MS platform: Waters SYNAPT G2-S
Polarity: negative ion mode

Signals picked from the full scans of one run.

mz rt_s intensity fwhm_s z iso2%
348.955 607 1.9e2 23 - -
327.127 612 4.4e2 139 - -
226.801 612 3.2e2 215 - -
697.485 612 3.0e2 23 - -
653.501 612 3.0e2 215 - -
529.428 612 3.0e2 32 - -
777.561 612 2.9e2 26 - -
485.347 612 2.5e2 52 - -
144.982 612 2.1e2 20 - -
397.162 612 2.1e2 14 - -
394.176 615 2.8e2 67 - -
349.243 615 2.6e2 20 - -
285.133 615 2.4e2 41 - -
668.521 615 2.4e2 87 - -
391.253 615 2.3e2 49 - -
197.022 615 2.2e2 55 - -
278.141 615 2.2e2 29 - -
243.180 615 2.1e2 87 - -
455.250 615 1.9e2 41 - -
299.150 615 1.9e2 23 - -
134.047 618 2.8e2 38 - -
413.237 618 2.6e2 78 - -
176.960 618 2.6e2 78 - -
519.373 618 2.4e2 58 - -
101.981 618 2.3e2 47 - -
673.483 621 3.6e2 148 - -
215.129 621 3.2e2 47 - -
251.131 621 2.5e2 32 - -
179.037 621 2.4e2 41 - -
262.074 621 2.3e2 43 - -
267.124 621 1.8e2 29 - -
433.191 624 2.8e2 84 - -
699.498 624 2.8e2 174 - -
218.984 624 2.4e2 35 - -
327.219 624 2.4e2 75 - -
222.086 624 2.3e2 40 - -
238.932 624 2.2e2 64 - -
354.205 624 2.0e2 72 - -
187.940 627 4.8e2 29 - -
397.333 627 3.7e2 130 - -
